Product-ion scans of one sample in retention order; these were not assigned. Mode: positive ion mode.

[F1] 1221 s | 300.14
# 质荷比, 相对强度
283.0749, 100
282.1568, 32
254.2768, 12
259.1307, 10
241.0253, 9
212.1084, 8
239.2710, 8
194.1893, 8
164.1115, 8
240.1261, 8
137.0891, 7
216.1608, 7
168.0286, 6
152.0119, 5
101.1008, 5
203.1962, 4
155.0264, 4
185.9429, 4

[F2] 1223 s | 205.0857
# 质荷比, 相对强度
205.0859, 100
163.9687, 80
119.9790, 9
182.9654, 9
104.0703, 8
182.0602, 7
140.9531, 5
164.1716, 5
164.9572, 5
187.1449, 5
103.0942, 4
139.8741, 4

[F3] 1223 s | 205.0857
# 质荷比, 相对强度
163.9677, 100
149.0540, 92
187.1779, 15
104.1132, 11
123.0156, 3
188.0590, 3
121.1159, 3
162.8475, 2
107.0359, 1

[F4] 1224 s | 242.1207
# 质荷比, 相对强度
182.0089, 100
200.1534, 11
196.1247, 10
225.1207, 7
184.0472, 7
183.0499, 7
200.8704, 6
126.1540, 6
214.0707, 6
211.0186, 4
133.0888, 4
123.1522, 3
207.1296, 2
197.0064, 2
98.9429, 2
204.0410, 2
209.1758, 2
100.0765, 2

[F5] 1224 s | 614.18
# 质荷比, 相对强度
357.0783, 100
597.4290, 65
359.0787, 52
358.0104, 41
355.0904, 24
356.1073, 23
415.1991, 13
596.3996, 11
579.3444, 7
285.0667, 6
595.6359, 6
581.0807, 6
373.1578, 5
572.3052, 5
281.0504, 5
269.0682, 4
283.0726, 4
477.8951, 3

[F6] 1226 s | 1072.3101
# 质荷比, 相对强度
354.9792, 100
1037.1500, 90
429.0080, 79
1036.3063, 49
1053.7365, 46
503.0424, 38
266.9376, 37
340.8858, 32
1054.7631, 30
281.0132, 28
324.8898, 27
987.0468, 25
1011.7692, 24
445.1652, 23
876.1276, 22
982.2131, 20
741.5469, 18
1028.0142, 17

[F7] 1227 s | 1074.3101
# 质荷比, 相对强度
1038.6407, 100
428.8332, 43
1056.1237, 41
1039.2900, 37
503.2820, 24
970.8215, 23
1011.4419, 23
580.9401, 20
431.0091, 18
349.1716, 17
1056.9589, 17
281.0272, 17
357.0824, 16
1030.6201, 15
1015.2458, 15
1016.1694, 14
505.1171, 14
985.7236, 13

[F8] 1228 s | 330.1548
# 质荷比, 相对强度
330.1557, 100
186.0583, 23
145.1045, 13
258.0980, 2

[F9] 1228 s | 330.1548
# 质荷比, 相对强度
207.1214, 100
312.2966, 46
186.0386, 45
313.1972, 42
268.2335, 23
311.3524, 18
270.2769, 17
145.0538, 16
255.2582, 10
289.2633, 9
165.1609, 9
213.1011, 8
283.2437, 8
187.0157, 8
272.3310, 8
285.2565, 8
197.1477, 8
295.1987, 8

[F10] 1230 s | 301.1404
# 质荷比, 相对强度
240.2832, 100
283.1275, 90
284.1684, 45
245.1606, 22
168.9451, 21
139.0401, 21
255.0816, 21
114.0176, 19
168.0576, 17
281.1044, 16
227.0907, 16
258.9304, 13
264.9711, 13
231.0587, 12
243.2398, 12
105.1242, 12
273.2672, 11
106.0359, 11

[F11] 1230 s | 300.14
# 质荷比, 相对强度
283.1861, 100
282.2269, 65
258.8251, 22
144.8528, 15
213.1021, 15
265.2164, 14
240.1901, 14
106.0139, 13
241.0387, 10
159.1060, 10
218.2495, 10
166.1711, 8
237.1140, 8
264.2202, 5
112.9951, 4
211.2523, 4
268.3206, 3
190.0794, 2

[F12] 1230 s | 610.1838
# 质荷比, 相对强度
355.0704, 100
221.0846, 31
285.0100, 21
281.0515, 20
149.0450, 15
400.9849, 15
299.0621, 14
415.0375, 11
239.0953, 10
266.9993, 9
418.9951, 5
147.0659, 4
344.9769, 3
489.0545, 3
326.9666, 3
225.0429, 2
167.0558, 2
339.0403, 1

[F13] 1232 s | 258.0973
# 质荷比, 相对强度
241.1659, 100
198.9981, 58
201.0663, 23
128.0618, 21
189.9532, 17
230.1637, 16
194.8601, 11
186.2060, 11
234.0086, 10
223.1378, 10
187.1119, 10
198.2176, 9
202.1089, 8
217.9005, 7
216.2489, 7
120.0136, 7
129.9546, 6
114.9690, 6

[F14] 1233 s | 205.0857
# 质荷比, 相对强度
205.0862, 100
163.9686, 67
119.9791, 11
104.0708, 10
182.0627, 7
182.9645, 6
106.0690, 5
153.9905, 5
146.1343, 4
132.9393, 4
135.0827, 4
111.0982, 4
185.8516, 4
201.8160, 4
99.0306, 3

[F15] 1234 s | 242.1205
# 质荷比, 相对强度
181.9020, 100
224.2099, 35
182.9680, 12
200.0912, 11
169.0595, 4
146.1667, 3
174.1720, 3
154.1316, 3
151.1070, 2
200.9023, 2
202.0799, 1
212.8628, 1
116.0359, 1
167.2013, 1
170.0758, 1
228.8478, 1

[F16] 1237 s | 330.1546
# 质荷比, 相对强度
207.0955, 100
313.2129, 55
186.0583, 51
312.1190, 32
268.1983, 28
311.1844, 21
288.8053, 15
295.0950, 12
206.1293, 11
145.1351, 11
256.0908, 11
258.1155, 11
269.0893, 9
137.0083, 9
270.0341, 8
255.0912, 8
272.1644, 6
122.9070, 5

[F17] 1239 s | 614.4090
# 质荷比, 相对强度
614.4177, 100
597.3643, 14
596.4078, 6
579.3480, 3
415.2675, 2
357.0718, 2
585.3956, 1
595.6978, 1
358.0718, 1
584.3590, 1
358.9745, 1
551.3472, 1
554.3395, 1
227.1486, 1
555.2896, 1
265.1477, 1
484.2689, 1
578.2549, 1

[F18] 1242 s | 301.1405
# 质荷比, 相对强度
240.1192, 100
282.9859, 58
284.2212, 29
240.9778, 17
260.0281, 15
152.0672, 15
245.0398, 14
269.0965, 13
227.1668, 13
189.0917, 12
209.0764, 10
111.0881, 8
188.0939, 8
273.1570, 7
156.9908, 6
230.1102, 6
171.9443, 6
172.8610, 6

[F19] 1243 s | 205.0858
# 质荷比, 相对强度
149.0025, 100
163.9214, 93
104.1054, 11
187.1816, 8
105.1317, 7
145.0575, 4
135.1624, 4
162.1914, 2
147.0298, 1

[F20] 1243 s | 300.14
# 质荷比, 相对强度
283.0756, 100
240.1378, 28
254.1141, 18
198.9644, 17
167.8554, 13
109.0081, 12
295.1218, 11
244.8705, 10
217.0674, 8
171.0425, 7
97.0951, 6
265.2638, 6
186.1617, 5
129.0881, 5
166.0055, 5
264.3054, 5
281.7143, 4
259.0884, 2

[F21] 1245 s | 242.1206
# 质荷比, 相对强度
181.9750, 100
224.0159, 45
199.9048, 12
183.0851, 11
225.1193, 8
181.1053, 6
156.0661, 6
198.7889, 4
169.9844, 4
127.0591, 4
98.0255, 4
168.9245, 3
106.0692, 3
233.0441, 2
164.1680, 2
208.2150, 2
214.2681, 2
187.0771, 2

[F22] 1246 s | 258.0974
# 质荷比, 相对强度
241.0831, 100
240.2422, 53
199.0916, 31
198.2255, 17
217.0529, 17
216.2569, 15
190.0018, 12
218.0753, 12
167.9556, 8
126.0373, 8
169.8914, 8
213.2563, 7
180.2059, 6
171.1028, 6
223.2587, 6
155.1746, 6
222.1832, 5
148.0528, 4

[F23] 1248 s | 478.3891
# 质荷比, 相对强度
460.4114, 100
418.2616, 57
461.3473, 48
437.1624, 45
419.1281, 29
420.1873, 23
347.3028, 18
349.2242, 17
403.1277, 17
297.3540, 14
442.1070, 13
405.2977, 12
436.2849, 12
348.0780, 12
459.4542, 11
454.9384, 10
421.1609, 10
404.6550, 10

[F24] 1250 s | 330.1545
# 质荷比, 相对强度
207.1423, 100
312.2553, 37
313.1086, 36
186.1122, 36
268.2622, 24
311.2443, 19
145.0995, 16
271.1427, 15
269.3261, 12
272.2313, 12
255.3091, 10
256.1936, 9
124.0419, 8
302.9644, 7
258.1801, 7
270.2247, 6
165.1458, 6
267.1299, 6

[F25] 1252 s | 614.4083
# 质荷比, 相对强度
614.4125, 100
597.3687, 15
596.3640, 5
415.2842, 4
579.4033, 3
584.3369, 2
356.9119, 1
572.2801, 1
578.6186, 1
573.3348, 1
359.2013, 1
554.1219, 1
555.1624, 1
556.3457, 1
551.4078, 1
358.0834, 1
563.3215, 1

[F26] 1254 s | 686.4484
# 质荷比, 相对强度
669.4568, 100
668.4807, 93
656.4736, 21
657.5204, 18
667.6036, 14
571.4326, 13
628.4320, 12
431.1241, 10
640.6218, 10
625.9166, 9
626.6976, 8
641.5917, 8
670.6677, 8

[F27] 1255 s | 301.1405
# 质荷比, 相对强度
240.2109, 100
283.1468, 33
273.1003, 21
181.1910, 17
255.3162, 17
273.9400, 11
301.1379, 11
266.2287, 11
123.0578, 10
173.0482, 10
189.1198, 10
219.1221, 10
244.9721, 10
265.0190, 10
283.9224, 9
231.2094, 8
259.7809, 8
212.9821, 8

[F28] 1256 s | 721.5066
# 质荷比, 相对强度
661.3041, 100
703.4244, 98
704.4713, 53
606.5883, 33
685.6694, 32
665.5424, 22
633.4664, 21
663.1525, 19
647.3725, 18
591.3523, 15
675.7134, 13
667.3433, 10
691.5135, 10
715.5590, 10
712.0923, 9
559.4613, 9
507.2803, 9
603.2872, 9

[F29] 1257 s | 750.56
# 质荷比, 相对强度
663.3679, 100
732.5129, 22
733.5612, 15
690.4464, 11
715.4974, 10
714.5801, 9
607.3418, 9
692.3492, 8
581.2244, 7
582.3776, 7
731.3930, 6
652.5859, 6
691.4422, 5
564.4776, 4
689.6176, 4
448.2353, 4
469.3194, 4
708.1393, 3

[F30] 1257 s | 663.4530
# 质荷比, 相对强度
496.2693, 100
552.3328, 88
495.2663, 43
608.3956, 32
551.3296, 21
440.2067, 12
439.2037, 6
607.3929, 2

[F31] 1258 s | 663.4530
# 质荷比, 相对强度
608.2875, 100
607.5698, 28
552.2355, 27
551.2397, 8
608.8918, 4
629.4042, 2
496.2071, 2
646.5245, 1

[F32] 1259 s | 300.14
# 质荷比, 相对强度
283.1261, 100
282.1529, 94
240.1046, 35
266.9999, 34
186.9850, 26
257.1803, 21
168.0024, 17
210.0853, 16
167.0696, 15
240.9955, 15
265.1053, 11
158.9076, 11
213.1173, 8
205.1581, 7
254.2884, 7
123.9876, 7
258.0341, 7
99.0663, 5

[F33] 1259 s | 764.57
# 质荷比, 相对强度
102.1276, 100
746.4239, 2

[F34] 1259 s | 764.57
# 质荷比, 相对强度
746.5377, 100
747.4601, 49
745.7991, 42
704.6390, 23
729.6284, 18
748.4913, 18
706.9074, 12
708.3556, 8
512.1762, 7
703.6490, 6
723.1341, 6
510.2184, 6
709.4579, 6
493.4510, 6
705.7587, 5
666.5516, 5
687.4648, 5
643.6373, 5

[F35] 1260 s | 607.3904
# 质荷比, 相对强度
495.2663, 100
551.3293, 29
439.2038, 22
607.3917, 3
383.1412, 2

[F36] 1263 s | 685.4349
# 质荷比, 相对强度
685.4357, 100
668.4236, 11
667.6491, 2
656.4941, 1
666.7776, 1
627.5768, 1
670.5089, 1
570.3477, 1
430.1493, 1

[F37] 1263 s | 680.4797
# 质荷比, 相对强度
606.3807, 100
550.3158, 85
662.4420, 44
568.3224, 28
132.9349, 16
325.0358, 14
670.4296, 13
113.0179, 12
242.7807, 12
327.8108, 12
104.9156, 12
543.6331, 12
135.0960, 12
219.0696, 11
230.8017, 11

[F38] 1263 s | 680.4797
# 质荷比, 相对强度
662.3864, 100
624.3365, 38
663.4017, 28
606.4080, 10
620.3206, 7
623.2297, 6
645.6133, 6
578.4159, 6
622.3480, 4
568.3114, 4
586.2475, 3
463.4186, 3
609.1154, 3
594.9769, 3
605.6498, 3
608.2439, 2
632.6650, 2
357.1749, 2

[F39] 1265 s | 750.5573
# 质荷比, 相对强度
663.4244, 100
732.6373, 20
607.1790, 15
311.3306, 12
733.6627, 11
582.3631, 10
422.3536, 9
715.7410, 9
466.2311, 8
690.5400, 7
692.5596, 7
603.3201, 6
577.4367, 5
636.7370, 5
428.1830, 5
481.1986, 5
687.3931, 5
560.1577, 5

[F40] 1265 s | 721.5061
# 质荷比, 相对强度
590.4565, 100
661.5281, 92
704.5663, 89
703.3951, 75
635.9786, 56
465.2581, 56
605.5026, 45
445.3369, 36
675.5001, 36
621.7036, 34
283.3143, 32
385.2441, 32
519.2535, 28
660.6586, 28
235.2814, 28
395.1877, 26
591.4807, 25
479.4093, 24

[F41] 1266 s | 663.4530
# 质荷比, 相对强度
496.2697, 100
552.3333, 90
495.2664, 42
608.3960, 29
551.3295, 21
440.2072, 10
439.2037, 7
607.3917, 3
647.5500, 2
395.2653, 1

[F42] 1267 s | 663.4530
# 质荷比, 相对强度
608.3132, 100
552.2680, 23
607.4161, 18
551.2944, 7
629.4461, 2
647.4678, 2
646.4839, 2
496.2530, 1

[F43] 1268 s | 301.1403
# 质荷比, 相对强度
240.2582, 100
283.1190, 48
255.2827, 25
241.1355, 18
273.2384, 17
187.0099, 16
217.1049, 14
260.1753, 13
83.0539, 13
110.9753, 12
284.9050, 10
135.1116, 8
106.1245, 8
128.9910, 6
136.8767, 6
265.1813, 6
269.0558, 5
177.9713, 5

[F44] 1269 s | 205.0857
# 质荷比, 相对强度
205.0862, 100
163.9686, 82
104.0703, 12
119.9786, 7
182.9642, 6
164.1711, 5
140.9525, 5

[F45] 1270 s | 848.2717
# 质荷比, 相对强度
355.0704, 100
285.0103, 30
341.0178, 28
281.0512, 27
359.0293, 24
299.0623, 19
266.9992, 14
223.0643, 12
225.0428, 11
149.0450, 7
429.0876, 6
204.9959, 6
221.0840, 6
324.9897, 5
788.4490, 5
503.3669, 5
206.0923, 5
120.9957, 5

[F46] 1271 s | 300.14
# 质荷比, 相对强度
283.1553, 100
282.1250, 76
240.2215, 68
106.0138, 29
265.8166, 25
255.0925, 24
168.1452, 19
130.0464, 19
156.0424, 18
253.2182, 14
111.1233, 13
223.0892, 8
226.0212, 7
239.2230, 6
237.1417, 6
264.1548, 5
259.0291, 5
87.1067, 4

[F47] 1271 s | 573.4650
# 质荷比, 相对强度
554.3510, 100
555.3515, 68
123.0420, 31
405.7915, 30
556.3429, 25

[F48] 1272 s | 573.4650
# 质荷比, 相对强度
555.4337, 100
556.3093, 81
554.2856, 54
515.3655, 39
531.9440, 31
384.3694, 29
538.2962, 21
499.3526, 21
564.2420, 21
513.3615, 20
415.0536, 19
537.2650, 18
383.2586, 18
139.1237, 14
517.2660, 14
485.5018, 13
356.3101, 12
343.1426, 12

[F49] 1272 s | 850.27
# 质荷比, 相对强度
355.0700, 100
357.0671, 52
356.0708, 48
285.0100, 33
281.0500, 32
341.0165, 26
267.0013, 24
361.0219, 20
379.6811, 18
113.8598, 16
300.0620, 15
144.0112, 15
282.3271, 14
259.8897, 14
278.1761, 14
174.9166, 14
793.5839, 14
228.1691, 13

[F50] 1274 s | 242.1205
# 质荷比, 相对强度
181.9514, 100
224.1203, 25
199.9001, 14
123.1173, 5
169.1276, 5
215.2281, 4
214.0033, 3
119.0284, 3
223.2580, 3
225.1588, 3
151.1697, 3
201.0498, 2
142.0768, 2
197.8770, 2
106.1247, 2
96.0898, 2
134.9226, 2
196.1374, 2

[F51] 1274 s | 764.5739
# 质荷比, 相对强度
102.1277, 100
746.4156, 85
747.4143, 16
283.2644, 9
704.3593, 8
674.3905, 7
251.3030, 7
154.8927, 7
733.3903, 7
322.8222, 6
623.2057, 6
699.2944, 6
671.0452, 6
359.2552, 6
262.2823, 6
444.2028, 6
284.1584, 6
706.7642, 6

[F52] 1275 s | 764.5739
# 质荷比, 相对强度
746.4372, 100
747.4144, 68
748.4633, 27
745.7109, 20
729.6481, 13
704.9509, 11
734.4366, 10
628.5287, 9
703.9750, 9
720.6229, 9
706.7158, 8
679.8151, 7
718.4651, 7
507.3821, 7
719.4692, 6
733.3726, 5
728.7333, 5
737.5461, 5

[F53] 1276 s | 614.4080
# 质荷比, 相对强度
614.4004, 100
597.3756, 15
415.2004, 5
596.4803, 5
579.4183, 4
584.5168, 2
357.0602, 1
554.3469, 1
556.5150, 1
563.3330, 1
595.4417, 1
227.2041, 1
585.5027, 1
555.4573, 1
551.3619, 1
578.2882, 1
573.3826, 1

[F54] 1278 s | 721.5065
# 质荷比, 相对强度
703.5042, 100
704.5256, 71
661.3710, 69
685.6075, 66
606.4848, 37
663.3209, 33
702.6131, 27
694.5345, 26
534.7648, 22
591.2740, 20
662.4051, 18
674.5294, 14
387.1148, 14
675.5173, 14
605.1878, 14
558.9860, 12
686.5533, 12
548.0162, 11

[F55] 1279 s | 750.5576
# 质荷比, 相对强度
732.5233, 100
663.3967, 85
733.5680, 51
715.3479, 50
582.3499, 44
723.4240, 31
731.6918, 30
692.5763, 26
690.5010, 23
689.6530, 22
691.6422, 20
607.4577, 15
191.0789, 15
709.4277, 15
665.3268, 13
668.4100, 13
565.4374, 13
672.6342, 13

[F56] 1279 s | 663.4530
# 质荷比, 相对强度
608.3960, 100
552.3293, 23
607.5248, 17
551.3168, 7
629.5313, 6
647.4905, 5
646.5688, 4
496.2601, 2

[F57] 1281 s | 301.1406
# 质荷比, 相对强度
284.2357, 100
283.1413, 82
189.0173, 74
242.0319, 72
183.1565, 61
241.0660, 59
269.1719, 58
209.1056, 55
198.1573, 50
257.0452, 47
139.1751, 43
191.0345, 42
181.1721, 42
215.2177, 40
163.0616, 40
259.9272, 39
259.0662, 39
169.8263, 33

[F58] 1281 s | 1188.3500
# 质荷比, 相对强度
755.0593, 100
1152.8057, 92
829.8904, 80
1078.8475, 76
1127.8060, 55
925.8351, 52
937.7887, 47
1070.5140, 44
1148.9677, 41
1084.7983, 41
868.6132, 40
956.5034, 37
1028.1078, 36
872.3598, 34
1099.7487, 33
880.8694, 32
1151.6426, 31
1146.8765, 25

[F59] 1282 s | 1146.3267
# 质荷比, 相对强度
1112.1666, 100
1111.4897, 98
1058.5382, 59
429.0929, 57
355.0249, 51
430.0909, 50
503.8549, 50
1009.5711, 41
693.8300, 39
896.1777, 34
786.5678, 33
680.7314, 30
1062.0033, 29
739.9088, 26
1107.1406, 26
1112.7737, 25
444.6853, 25
325.8612, 24

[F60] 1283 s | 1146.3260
# 质荷比, 相对强度
1111.2081, 100
355.0745, 39
429.0972, 33
445.7710, 24
1128.7910, 17
840.7385, 15
813.7982, 14
725.6851, 14
1127.5353, 13
1006.1973, 12
1090.3959, 12
879.1977, 12
847.2299, 11
281.1495, 11
1104.6141, 9
1110.3176, 9
1045.6863, 9
503.2166, 9

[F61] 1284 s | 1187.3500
# 质荷比, 相对强度
1169.4995, 100
1170.7118, 67
1168.8489, 51
1050.8840, 34
1159.2548, 29
1126.8832, 27
1128.9054, 27
405.2297, 22
1020.2241, 22
1151.4725, 21
969.5526, 21
1049.1489, 20
1160.2163, 18
704.6507, 16
771.2115, 16
567.1289, 15
1138.8091, 15
874.7159, 15

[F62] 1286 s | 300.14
# 质荷比, 相对强度
283.1932, 100
282.2587, 57
258.9499, 33
239.8752, 29
273.0506, 14
244.2302, 13
264.7893, 10
291.7989, 10
97.0929, 10
254.2426, 8
272.0441, 7
256.1250, 6
242.0418, 6
140.1763, 6
257.8645, 4
265.8105, 3
95.0976, 3
253.1641, 2

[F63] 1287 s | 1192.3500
# 质荷比, 相对强度
1174.2236, 100
1175.0703, 91
1106.9756, 66
940.4988, 51
1155.0122, 51
1148.8806, 37
1172.9615, 36
1076.9376, 36
797.7919, 35
335.1094, 34
899.6942, 33
1021.7169, 32
958.4870, 27
858.5385, 24
1048.8387, 23
1156.4451, 22
1132.4141, 22
1134.6829, 20

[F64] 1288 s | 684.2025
# 质荷比, 相对强度
341.0182, 100
359.0292, 82
355.0707, 76
221.0847, 48
429.0891, 43
149.0451, 32
225.0433, 29
281.0517, 19
285.0102, 19
400.9852, 17
239.0955, 16
299.0623, 15
266.9994, 8
475.0041, 8
147.0658, 8
207.0327, 7
223.0642, 7
418.9960, 5

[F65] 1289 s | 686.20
# 质荷比, 相对强度
343.0157, 100
341.0180, 95
361.0265, 90
359.0289, 79
221.0846, 73
357.0680, 71
355.0704, 67
149.0450, 57
431.0873, 55
342.0183, 52
225.0434, 43
360.0295, 41
356.0706, 41
429.0889, 28
285.0098, 26
223.0802, 26
239.0954, 22
430.0898, 21

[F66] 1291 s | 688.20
# 质荷比, 相对强度
343.0156, 100
361.0264, 88
357.0678, 83
149.0450, 48
221.0847, 47
344.0155, 44
431.0872, 44
223.0807, 41
342.0182, 38
362.0275, 37
341.0174, 37
345.0145, 37
363.0237, 37
359.0582, 35
356.0709, 33
433.0857, 31
358.0688, 30
360.0296, 29

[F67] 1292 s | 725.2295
# 质荷比, 相对强度
627.4939, 100
707.5518, 92
708.5461, 82
706.8385, 66
652.6239, 21
664.1535, 19
696.3911, 19
689.3910, 18
577.3902, 17
363.2587, 17
605.6344, 17
665.3539, 16
377.7498, 16
698.4031, 15
650.5562, 14
611.2612, 13
684.4949, 12
486.2321, 11

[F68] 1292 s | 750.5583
# 质荷比, 相对强度
732.4490, 100
663.3870, 76
715.3691, 52
709.4821, 34
733.4130, 25
731.4068, 21
607.4390, 17
690.2933, 14
331.0393, 14
687.6232, 11
651.4625, 11
582.3082, 11
665.4568, 10
581.3878, 10
719.5082, 9
451.2766, 9
714.1100, 8
496.9636, 8

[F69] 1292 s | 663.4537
# 质荷比, 相对强度
496.2696, 100
552.3329, 91
495.2665, 43
608.3959, 30
551.3294, 22
440.2068, 11
647.5476, 8
439.2040, 7
395.2650, 6
629.5364, 3
607.3906, 3
140.9671, 2
377.2555, 1
156.9621, 1
124.9722, 1

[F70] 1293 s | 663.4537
# 质荷比, 相对强度
608.2782, 100
552.2291, 24
607.3580, 15
629.4326, 8
551.2031, 7
647.4182, 6
646.5002, 6
496.1762, 1

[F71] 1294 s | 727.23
# 质荷比, 相对强度
709.7220, 100
708.6842, 58
691.5038, 47
628.6151, 45
669.8085, 45
639.6540, 38
696.4393, 37
698.7081, 33
597.4594, 31
629.7885, 29
710.7318, 29
607.4478, 27
719.4770, 27
393.2697, 24
615.5698, 23
668.6290, 21
685.7906, 20
164.1818, 20

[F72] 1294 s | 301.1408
# 质荷比, 相对强度
240.0287, 100
231.2093, 53
283.2244, 50
273.0755, 42
284.2076, 42
259.0706, 40
241.0885, 35
205.1203, 29
245.0719, 27
215.1118, 25
255.1493, 21
243.0249, 19
213.8956, 18
260.1881, 18
178.2089, 18
136.9790, 17
269.0254, 17
281.3332, 16

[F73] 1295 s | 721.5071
# 质荷比, 相对强度
703.7147, 100
661.3744, 93
685.3148, 58
704.5549, 49
702.9575, 40
606.5077, 38
680.0771, 24
686.4177, 19
663.3655, 19
647.2994, 17
636.5734, 16
591.3797, 14
531.2316, 14
665.4373, 13
705.2640, 12
694.3546, 12
329.1837, 11
547.4617, 10

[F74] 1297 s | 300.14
# 质荷比, 相对强度
282.2305, 100
283.1501, 64
239.9546, 16
258.1570, 15
166.0612, 12
209.8876, 7
105.0149, 6
181.0074, 5
162.1641, 5
155.1839, 4
113.0806, 3
190.0919, 3
172.9160, 2
112.0611, 2

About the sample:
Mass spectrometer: LTQ Velos ETD
Study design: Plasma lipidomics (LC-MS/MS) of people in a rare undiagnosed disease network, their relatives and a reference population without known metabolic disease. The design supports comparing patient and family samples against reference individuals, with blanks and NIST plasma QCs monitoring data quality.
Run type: blank
Method: LC-MS/MS lipidomics positive mode
Dataset: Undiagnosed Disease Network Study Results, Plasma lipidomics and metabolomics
